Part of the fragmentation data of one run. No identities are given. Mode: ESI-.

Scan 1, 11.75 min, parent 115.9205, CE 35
[99.9255]=100
[115.9204]=66

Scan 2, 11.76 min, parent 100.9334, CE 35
[54.1704]=88
[54.8492]=96
[56.2105]=88
[64.4217]=91
[83.9705]=100
[95.9126]=92

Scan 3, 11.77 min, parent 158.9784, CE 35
[68.9955]=15
[86.9933]=9
[102.9884]=100
[117.0038]=5
[130.9833]=70

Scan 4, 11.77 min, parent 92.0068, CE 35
[52.0763]=100
[53.2212]=80
[54.0678]=77
[68.7657]=91
[70.3174]=88
[79.4392]=76
[84.4733]=85
[89.8682]=83

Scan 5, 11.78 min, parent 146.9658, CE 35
[61.9881]=100

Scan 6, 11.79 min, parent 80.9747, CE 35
[61.0038]=100
[65.1547]=88
[68.2823]=87

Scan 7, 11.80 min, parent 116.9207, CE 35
[99.9255]=100
[100.9254]=8

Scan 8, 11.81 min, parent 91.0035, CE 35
[51.3308]=77
[55.7649]=100
[55.8143]=74
[56.8062]=79
[58.3673]=78
[75.7238]=88
[85.4167]=81

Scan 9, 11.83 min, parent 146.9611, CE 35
[61.9881]=100

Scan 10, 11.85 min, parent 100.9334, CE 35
[65.9132]=100

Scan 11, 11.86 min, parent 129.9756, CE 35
[61.9881]=100

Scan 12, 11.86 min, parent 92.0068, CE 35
[50.9297]=80
[54.1672]=79
[59.7066]=100
[59.8185]=77
[61.8046]=81
[69.5375]=83
[85.4163]=83
[88.1892]=90

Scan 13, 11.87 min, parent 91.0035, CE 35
[55.6855]=91
[61.8688]=89
[63.2662]=100
[64.9666]=79
[69.4468]=81

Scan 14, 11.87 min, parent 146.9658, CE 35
[61.9881]=100

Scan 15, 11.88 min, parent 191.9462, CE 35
[61.9881]=100
[163.9513]=6

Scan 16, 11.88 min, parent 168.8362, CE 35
[59.9946]=6
[87.9191]=6
[89.9276]=6
[94.9101]=6
[118.9934]=7
[123.1598]=6
[132.9396]=6
[168.8359]=100

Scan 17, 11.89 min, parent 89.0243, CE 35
[84.2787]=17
[89.0242]=100

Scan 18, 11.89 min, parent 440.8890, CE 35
[146.9608]=47
[174.9558]=100
[304.9137]=54
[311.1685]=22
[316.9833]=4

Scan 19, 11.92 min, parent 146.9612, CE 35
[61.9881]=100

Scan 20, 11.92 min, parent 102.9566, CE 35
[52.4861]=100
[61.9666]=89
[94.8786]=97
[99.8001]=86

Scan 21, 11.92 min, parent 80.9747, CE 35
[53.8276]=100
[67.8845]=80
[68.7057]=76
[70.1808]=86

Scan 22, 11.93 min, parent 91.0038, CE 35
[51.4706]=91
[60.6046]=88
[70.6929]=100
[70.8592]=95
[72.6227]=86
[76.8449]=94

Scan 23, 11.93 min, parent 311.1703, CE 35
[118.9660]=3
[146.9609]=18
[174.9558]=23
[183.0119]=47
[184.0202]=6
[311.1685]=100

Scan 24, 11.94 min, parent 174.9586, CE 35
[90.9711]=17
[118.9660]=100
[132.9817]=7
[146.9609]=95
[160.9765]=6

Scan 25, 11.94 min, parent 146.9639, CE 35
[61.9881]=100

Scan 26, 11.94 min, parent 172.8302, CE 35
[58.9920]=4
[60.0783]=4
[75.0114]=4
[76.9716]=5
[104.9536]=5
[128.8775]=19
[172.8304]=100

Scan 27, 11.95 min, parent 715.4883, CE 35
[140.0115]=4
[253.2171]=100
[254.2205]=46
[281.2484]=36
[282.2519]=21

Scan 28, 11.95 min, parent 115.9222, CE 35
[52.0028]=4
[99.9255]=100
[115.9204]=64

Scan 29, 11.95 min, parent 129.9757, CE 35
[61.9881]=100

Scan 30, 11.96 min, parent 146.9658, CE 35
[61.9881]=100

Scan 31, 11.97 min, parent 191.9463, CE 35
[61.9881]=100
[163.9510]=5

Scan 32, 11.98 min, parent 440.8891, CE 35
[146.9608]=42
[174.9558]=100
[304.9137]=55
[311.1685]=13
[316.9832]=6

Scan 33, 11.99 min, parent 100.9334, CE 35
[56.7288]=85
[57.4898]=98
[59.8923]=91
[87.4055]=100

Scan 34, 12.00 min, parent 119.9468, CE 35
[61.9881]=100

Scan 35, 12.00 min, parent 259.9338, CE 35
[61.9881]=100
[70.8860]=4
[163.9510]=17
[191.9462]=54
[250.0948]=4

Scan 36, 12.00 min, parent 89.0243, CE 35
[50.7803]=28
[52.2177]=27
[57.3181]=26
[58.8002]=32
[64.3217]=33
[65.7935]=29
[78.4562]=28
[89.0239]=100

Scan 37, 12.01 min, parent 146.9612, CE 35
[61.9881]=100

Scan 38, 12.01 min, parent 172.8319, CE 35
[50.0426]=5
[63.9643]=4
[98.1031]=5
[104.9534]=6
[128.8777]=13
[135.0683]=6
[144.9646]=5
[172.8304]=100

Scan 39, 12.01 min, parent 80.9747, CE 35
[60.0172]=95
[71.0986]=100

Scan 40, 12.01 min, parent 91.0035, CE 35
[59.9874]=82
[71.1973]=95
[72.9686]=100
[76.6241]=85

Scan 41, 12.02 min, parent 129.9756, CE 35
[61.9881]=100

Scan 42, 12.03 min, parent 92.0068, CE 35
[52.9841]=83
[52.9987]=100
[54.0103]=87
[77.8787]=93

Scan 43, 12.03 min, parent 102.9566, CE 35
[54.8344]=85
[60.4952]=95
[65.3459]=96
[68.1111]=97
[71.0634]=100
[81.2333]=88

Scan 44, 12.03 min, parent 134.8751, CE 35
[53.9162]=36
[89.0241]=100
[89.0670]=41
[99.9255]=53
[129.0832]=46

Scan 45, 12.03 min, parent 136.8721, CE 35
[71.7773]=43
[93.0341]=100
[118.0709]=43
[120.0821]=41

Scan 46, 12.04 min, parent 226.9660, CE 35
[51.9707]=7
[55.0232]=5
[70.9985]=8
[77.0748]=6
[78.9585]=7
[86.9933]=12
[92.1032]=6
[92.9955]=32
[102.9884]=55
[130.9833]=100
[142.9922]=30
[158.9781]=45
[162.9984]=14
[190.0191]=6
[211.9769]=6

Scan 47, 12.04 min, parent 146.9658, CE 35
[61.9881]=100

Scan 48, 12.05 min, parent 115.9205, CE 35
[58.9851]=4
[95.9574]=5
[99.9255]=100
[115.9205]=75

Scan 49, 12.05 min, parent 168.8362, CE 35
[57.0791]=10
[82.9537]=14
[94.9802]=11
[168.8361]=100

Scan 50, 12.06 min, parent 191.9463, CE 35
[61.9881]=100
[163.9511]=4

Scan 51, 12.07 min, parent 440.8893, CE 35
[146.9607]=44
[174.9558]=100
[304.9138]=48
[311.1688]=8

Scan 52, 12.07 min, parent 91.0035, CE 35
[50.1143]=77
[50.1156]=86
[57.1527]=83
[59.7310]=100
[68.2006]=71
[80.2427]=78
[80.2545]=69
[80.9766]=86
[83.6951]=79

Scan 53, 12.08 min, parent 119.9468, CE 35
[61.9881]=100
[62.0798]=5
[72.9571]=4
[98.9230]=4
[108.9012]=4

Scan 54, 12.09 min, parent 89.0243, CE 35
[51.9106]=15
[57.8401]=17
[62.5986]=16
[72.9761]=16
[84.2314]=16
[85.3477]=16
[89.0241]=100

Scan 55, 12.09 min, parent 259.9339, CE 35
[50.9419]=4
[61.9881]=100
[118.9658]=4
[146.9607]=5
[148.9327]=4
[154.9922]=5
[163.9509]=14
[191.9460]=40

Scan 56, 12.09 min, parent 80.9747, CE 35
[57.9360]=80
[72.9725]=100
[77.4937]=100

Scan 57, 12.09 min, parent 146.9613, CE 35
[61.9881]=100

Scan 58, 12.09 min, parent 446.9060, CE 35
[61.9879]=4
[146.9610]=27
[174.9558]=100
[242.9434]=27
[310.9307]=4
[311.1688]=8

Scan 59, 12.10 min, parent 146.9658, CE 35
[61.9881]=100

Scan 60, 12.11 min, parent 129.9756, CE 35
[61.9881]=100

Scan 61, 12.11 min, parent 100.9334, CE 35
[61.5309]=82
[62.4265]=82
[69.4786]=95
[74.4931]=87
[77.5603]=83
[80.9403]=100
[88.4738]=84
[90.4080]=99
[96.2796]=82

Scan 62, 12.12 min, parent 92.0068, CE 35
[52.0084]=91
[65.6244]=83
[73.5757]=95
[75.6759]=95
[77.8858]=90
[81.7705]=100
[90.0431]=100

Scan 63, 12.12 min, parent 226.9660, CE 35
[51.9963]=7
[58.8996]=8
[86.9933]=13
[92.9954]=18
[102.9884]=36
[111.0137]=7
[130.9833]=100
[142.9921]=20
[158.9782]=42
[162.9980]=12

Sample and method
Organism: Vibrio cholerae
MS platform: Thermo Fusion Orbitrap
Material: bacterial cells
Method: rp neg
Strain: N16961 background
Run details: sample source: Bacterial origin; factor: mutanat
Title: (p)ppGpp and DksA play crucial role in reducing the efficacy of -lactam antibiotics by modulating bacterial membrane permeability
